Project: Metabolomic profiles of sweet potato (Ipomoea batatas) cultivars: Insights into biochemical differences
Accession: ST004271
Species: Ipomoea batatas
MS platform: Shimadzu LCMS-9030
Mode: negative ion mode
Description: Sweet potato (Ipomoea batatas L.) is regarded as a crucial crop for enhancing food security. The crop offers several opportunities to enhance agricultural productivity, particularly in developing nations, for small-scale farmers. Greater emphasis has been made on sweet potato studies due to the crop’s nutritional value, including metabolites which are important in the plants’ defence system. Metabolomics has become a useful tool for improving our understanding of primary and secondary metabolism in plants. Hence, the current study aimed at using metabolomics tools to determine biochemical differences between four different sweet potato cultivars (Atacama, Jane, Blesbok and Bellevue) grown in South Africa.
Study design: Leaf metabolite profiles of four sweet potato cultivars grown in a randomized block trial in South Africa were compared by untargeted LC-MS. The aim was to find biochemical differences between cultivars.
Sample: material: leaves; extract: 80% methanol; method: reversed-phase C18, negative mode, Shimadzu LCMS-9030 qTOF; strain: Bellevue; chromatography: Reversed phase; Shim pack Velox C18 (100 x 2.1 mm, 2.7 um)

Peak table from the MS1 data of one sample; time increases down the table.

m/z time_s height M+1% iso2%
423.9589 505 9.0e2 - -
423.6557 505 8.6e2 - -
424.9737 505 9.0e2 - -
255.1481 505 1.9e3 - -
424.5046 505 1.4e3 61 -
424.6773 505 1.3e3 - -
424.7801 505 1.0e3 - -
424.8130 505 1.0e3 - -
425.6200 505 9.4e2 - -
706.4553 505 9.2e2 - -
424.1932 506 1.3e3 - -
423.4125 506 2.5e3 - -
424.6999 506 1.9e3 - -
474.2713 506 1.2e3 - -
423.9856 506 1.1e3 - -
421.3399 506 1.0e3 - -
521.2297 506 2.5e3 - -
564.1782 506 1.0e3 - -
425.0690 506 1.2e3 58 -
256.1790 506 1.2e3 - -
447.3843 506 1.2e3 - -
493.2464 506 1.0e3 - -
424.4076 507 1.9e3 - -
423.6268 507 1.7e3 - -
423.9172 507 1.1e3 - -
423.8385 507 8.2e2 - -
423.9000 507 1.7e3 - -
421.3526 507 1.4e3 - -
424.3498 507 1.2e3 - -
424.1296 507 9.4e2 - -
937.4835 507 8.4e2 - -
786.5758 507 3.2e3 54 -
423.4787 507 2.0e3 - -
424.5542 507 1.2e3 - -
423.9360 508 1.1e3 - -
421.3710 508 1.1e3 - -
777.5508 508 1.3e3 - -
424.6274 508 1.2e3 - -
424.0145 508 1.4e3 - -
740.5708 508 1.4e3 60 -
100.9331 509 1.9e3 - -
327.2908 509 1.4e3 - -
424.0802 509 1.2e3 - -
778.5461 509 1.1e3 58 -
424.3989 509 1.9e3 - -
409.3115 509 1.6e3 40 -
423.7754 509 8.8e2 - -
423.5789 509 1.3e3 - -
423.8140 509 2.4e3 - -
776.5473 509 2.6e3 - -
423.6818 510 1.4e3 - -
423.5541 510 1.0e3 106 -
132.9233 510 8.6e2 - -
424.1565 510 8.5e2 - -
424.3658 510 1.6e3 - -
424.0566 510 8.5e2 - -
255.1459 511 1.3e3 - -
423.6567 511 1.1e3 - -
341.2701 511 1.4e3 - -
423.9151 511 1.4e3 - -
423.8475 511 1.6e3 - -
583.3171 512 8.6e2 - -
985.6135 512 1.6e3 64 -
321.2113 512 9.6e2 - -
424.0794 513 1.1e3 - -
423.6001 513 8.8e2 - -
423.4765 513 2.0e3 - -
461.2681 513 1.0e3 - -
423.9593 513 9.1e2 - -
423.5368 514 1.5e3 - -
423.5175 514 1.7e3 - -
423.8407 514 8.2e2 - -
412.1930 514 2.1e3 43 -
423.8005 514 1.1e3 - -
311.1689 515 8.4e2 - -
650.4601 515 1.9e3 - -
481.2112 515 2.2e3 - -
423.6776 515 1.3e3 - -
402.1641 515 1.3e3 44 61
424.3998 515 1.2e3 - -
423.4495 515 9.9e2 - -
651.4606 516 1.4e3 - -
248.9608 516 8.7e2 - -
431.1955 516 1.7e3 28 43
470.1984 516 1.1e3 - -
423.8216 516 1.1e3 - -
424.3671 516 2.4e3 - -
424.4085 517 1.2e3 - -
423.4753 517 1.7e3 - -
424.3791 517 3.2e3 - -
627.2154 517 1.5e3 - -
423.9842 517 1.0e3 - -
424.0791 517 8.3e2 - -
130.9438 517 1.5e3 - -
423.6910 518 1.5e3 - -
424.8128 518 8.9e2 - -
423.8952 518 1.4e3 - -
870.4984 518 1.2e3 - -
424.1578 518 9.3e2 - -
424.0583 518 9.3e2 - -
873.5255 518 2.3e3 - -
457.3327 518 9.3e2 - -
423.8905 519 1.2e3 - -
671.4668 519 1.1e3 - -
710.4863 520 3.0e3 - -
423.7004 520 1.1e3 - -
424.3506 520 1.3e3 - -
452.2764 520 1.2e3 - -
424.1979 520 1.2e3 - -
424.3669 520 2.6e3 - -
549.1946 520 2.5e3 - -
423.4981 520 1.3e3 - -
874.5286 520 1.2e3 - -
449.5386 520 8.1e2 - -
423.5349 520 1.1e3 - -
449.7901 521 1.2e3 - -
449.5700 521 1.1e3 - -
895.5111 521 1.9e3 44 -
449.7266 521 1.6e3 - -
547.2453 521 1.1e3 - -
450.0234 521 1.1e3 - -
569.2268 521 8.8e2 - -
921.5252 522 1.2e3 50 -
449.4977 522 1.1e3 - -
661.4797 522 1.1e3 - -
449.5782 522 8.2e2 - -
449.7705 522 1.7e3 - -
687.4910 522 1.3e3 - -
550.1968 522 1.1e3 - -
450.8429 522 8.1e2 - -
585.2434 522 2.0e3 - -
507.2258 522 1.5e3 - -
449.4713 522 9.2e2 - -
450.0667 523 1.0e3 - -
669.4539 523 9.8e2 - -
518.2594 523 2.9e3 - -
449.8511 523 1.3e3 - -
281.2490 523 1.6e3 - -
998.3738 523 1.4e3 - -
968.3908 523 1.2e3 - -
964.3953 524 2.6e3 25 83
962.3978 524 2.2e3 - -
423.3761 524 2.9e3 - -
793.5164 524 8.6e2 - -
960.3993 524 1.3e3 - -
449.9846 524 1.2e3 - -
423.4676 524 8.4e2 - -
450.1223 525 8.1e2 - -
255.1747 525 1.6e3 - -
424.3778 525 1.2e3 - -
583.3163 525 8.4e2 - -
423.3615 526 1.1e3 - -
449.5086 526 8.3e2 - -
395.2263 527 9.2e2 - -
515.3543 528 1.3e3 - -
740.5220 529 8.6e2 - -
449.4982 530 1.0e3 - -
435.2522 530 9.1e2 - -
450.3988 532 1.0e3 - -
281.1809 533 1.1e3 - -
525.3577 533 9.7e2 - -
480.3103 533 1.9e3 - -
812.5196 533 1.0e3 - -
813.5139 534 1.1e3 - -
811.5157 534 2.2e3 - -
452.2778 535 1.0e3 - -
450.3855 535 9.6e2 - -
817.5070 536 1.2e3 - -
449.4112 536 1.9e3 - -
281.1835 536 1.2e3 - -
449.3815 538 1.0e3 - -
607.2849 539 9.5e2 - -
817.5111 539 1.2e3 - -
449.3807 541 9.9e2 - -
531.2432 541 2.0e3 - -
467.2943 541 1.3e3 - -
541.2718 542 8.2e2 - -
687.4924 543 1.4e3 - -
532.2461 543 8.2e2 - -
433.3239 543 1.9e3 - -
437.2683 544 9.7e2 - -
709.3394 545 8.9e2 - -
740.5245 545 8.4e2 - -
515.2790 546 2.8e3 - -
816.5039 546 3.1e3 - -
461.3286 547 1.2e3 - -
516.2826 547 9.2e2 - -
477.2899 548 9.3e2 - -
543.2718 549 9.6e2 - -
981.5824 550 8.1e2 - -
536.3890 551 1.7e3 - -
537.3879 551 1.0e3 - -
506.3260 551 1.0e3 - -
817.5083 552 1.9e3 37 -
458.3363 552 1.5e3 - -
691.4361 553 1.3e3 - -
818.5160 554 8.4e2 - -
766.5220 555 1.2e3 - -
635.2527 555 1.1e3 - -
765.5182 556 2.0e3 - -
621.4282 559 8.2e2 - -
609.3944 560 2.1e3 54 49
731.4523 560 1.8e3 - -
660.4706 560 1.4e3 - -
620.4264 560 2.4e3 - -
732.4559 561 8.2e2 - -
388.2943 562 1.4e3 - -
915.6061 563 1.1e3 73 -
951.5837 563 1.3e3 - -
962.6166 563 2.6e3 - -
963.6185 564 9.8e2 - -
423.3102 566 8.6e2 - -
843.5321 568 8.6e2 - -
711.4946 569 1.7e3 - -
661.2776 569 1.4e3 - -
710.5227 569 1.1e3 - -
842.4747 570 1.0e3 - -
757.5323 570 1.3e3 - -
311.1689 571 8.7e2 - -
756.5291 571 2.5e3 - -
746.5003 571 1.3e3 51 65
413.3069 573 3.1e3 33 -
597.3938 573 2.0e3 48 44
979.5663 574 1.6e3 - -
980.5696 574 8.2e2 - -
775.4548 575 8.5e2 - -
609.3939 575 8.1e2 - -
112.9853 579 1.2e3 - -
537.3880 588 8.8e2 - -
458.3758 588 1.5e3 - -
633.4386 590 1.2e3 - -
525.3573 591 8.6e2 - -
549.4023 592 1.6e3 - -
465.3052 595 9.0e2 - -
458.3756 596 1.1e3 - -
797.5438 598 2.0e3 57 -
787.5125 598 1.2e3 - -
439.3226 598 1.3e3 - -
612.4132 601 3.3e3 - -
623.4450 601 1.8e3 - -
613.4087 601 3.3e3 - -
661.4105 601 1.3e3 - -
631.3996 603 1.5e3 - -
614.4111 603 1.3e3 - -
982.7685 605 1.1e3 - -
983.7597 607 1.1e3 - -
983.1051 607 8.4e2 - -
983.7850 607 1.7e3 - -
982.9415 607 8.1e2 - -
982.7648 608 3.2e3 - -
981.9525 608 1.0e3 - -
721.3667 608 1.4e3 41 -
983.4462 608 8.8e2 - -
451.2838 608 2.8e3 - -
981.7973 608 2.7e3 87 -
999.5758 608 1.6e3 - -
675.3610 608 1.2e3 - -
703.3563 609 2.5e3 53 -
985.5953 609 1.6e3 - -
982.7441 609 1.5e3 - -
983.7159 609 1.4e3 - -
452.2877 609 1.0e3 - -
998.5724 609 2.7e3 - -
983.4818 609 1.2e3 97 -
657.3511 609 8.8e2 - -
981.9079 610 1.4e3 - -
982.8844 610 9.0e2 - -
983.7394 610 1.8e3 - -
983.0701 610 8.9e2 - -
938.5875 610 8.8e2 - -
983.8056 611 1.3e3 - -
982.7810 612 2.8e3 - -
982.7345 612 1.0e3 - -
621.3080 612 8.8e2 - -
982.8305 614 1.0e3 - -
621.3052 615 8.8e2 - -
311.2020 615 1.5e3 - -
459.3489 616 1.5e3 - -
981.7540 616 1.2e3 - -
446.3768 616 9.4e2 - -
982.7580 617 1.6e3 - -
525.3578 617 8.3e2 - -
812.4643 619 1.9e3 - -
816.5040 620 1.1e3 - -
843.5050 620 9.4e2 - -
830.4755 620 2.0e3 - -
847.4970 620 1.5e3 - -
759.6904 620 8.4e2 - -
808.5361 620 3.2e3 - -
775.5347 620 3.2e3 - -
842.4968 620 1.3e3 - -
715.5477 621 8.4e2 - -
811.5183 621 1.3e3 - -
809.5396 621 1.5e3 - -
795.4615 621 8.7e2 - -
828.5383 621 9.8e2 - -
736.4944 622 1.0e3 - -
832.5080 622 2.8e3 - -
802.5704 622 9.9e2 - -
810.5139 622 2.4e3 - -
776.5385 622 1.5e3 - -
759.7227 624 1.0e3 - -
827.5351 624 2.0e3 - -
813.4710 625 1.4e3 70 -
712.6806 625 8.2e2 - -
761.5535 626 1.7e3 - -
748.6809 626 1.5e3 - -
758.7296 626 2.0e3 28 -
759.6870 626 1.1e3 - -
828.5383 627 9.0e2 - -
958.5855 628 1.0e3 - -
759.7075 629 1.2e3 - -
957.5834 629 1.5e3 - -
525.3573 630 8.4e2 - -
325.1846 631 9.9e2 - -
809.4955 631 8.3e2 - -
415.3226 631 1.3e3 - -
818.5130 631 1.0e3 - -
817.5118 632 1.7e3 - -
813.4851 633 8.5e2 - -
823.5590 633 9.3e2 - -
809.4998 636 2.6e3 - -
811.5027 636 1.6e3 38 -
813.4741 636 8.5e2 - -
751.4549 641 9.6e2 - -
434.3497 644 8.2e2 - -
790.5204 644 9.6e2 - -
789.5170 645 1.6e3 - -
841.5074 646 1.7e3 - -
433.3459 647 2.4e3 - -
637.4101 647 1.7e3 - -
988.6323 647 9.7e2 - -
607.3991 647 1.6e3 - -
987.6289 647 1.5e3 - -
248.9607 647 9.6e2 - -
711.4976 648 1.1e3 - -
445.2366 649 9.0e2 - -
441.3385 649 1.8e3 - -
503.3151 649 1.1e3 - -
415.3223 649 1.3e3 - -
608.4024 650 8.4e2 - -
834.5235 653 2.3e3 - -
784.5598 655 1.1e3 - -
383.3535 655 2.4e3 - -
835.5273 656 1.1e3 - -
421.2363 657 8.5e2 - -
767.5328 658 1.1e3 - -
734.4786 658 1.3e3 - -
810.5045 660 1.3e3 78 -
974.5719 661 1.6e3 - -
809.5011 661 2.0e3 - -
760.5582 661 1.1e3 - -
985.6038 662 2.3e3 - -
144.9233 662 8.2e2 - -
669.4517 662 1.0e3 - -
973.5684 662 2.5e3 - -
975.5691 662 1.3e3 64 -
938.5954 662 1.2e3 - -
828.4958 663 1.4e3 58 -
986.6068 663 8.2e2 - -
696.5429 663 8.2e2 - -
937.5922 663 1.8e3 - -
732.5208 664 2.0e3 46 -
743.5526 664 2.4e3 - -
734.5197 664 1.0e3 - -
442.3415 666 1.2e3 - -
134.8943 677 1.1e3 - -
515.1206 681 1.1e3 - -
174.9560 688 1.9e3 - -
170.8331 689 1.3e3 - -
172.8306 689 1.0e3 - -
168.8361 690 8.4e2 - -
160.8419 693 1.3e3 - -
162.8390 695 1.2e3 - -
196.8846 698 1.5e3 - -
342.8194 698 1.1e3 - -
320.8863 699 1.4e3 - -
466.8180 700 8.7e2 - -
221.9470 700 1.1e3 - -
136.9095 700 1.0e3 - -
338.8700 703 2.0e3 - -
132.8676 703 1.0e3 - -
134.8650 703 1.0e3 - -
258.9160 704 1.4e3 - -
470.8260 704 1.1e3 - -
328.8295 704 1.3e3 - -
410.8042 704 1.9e3 - -
476.7769 704 1.1e3 - -
322.8798 705 2.1e3 - -
472.8339 705 1.0e3 - -
316.8020 705 1.0e3 - -
170.8706 705 9.3e2 - -
408.7906 706 9.4e2 - -
338.8671 706 1.5e3 - -
342.8204 706 1.5e3 - -
484.8044 706 1.2e3 - -
102.9483 707 1.2e3 - -
456.7561 707 1.1e3 - -
386.8421 707 2.6e3 - -
298.8350 707 2.3e3 - -
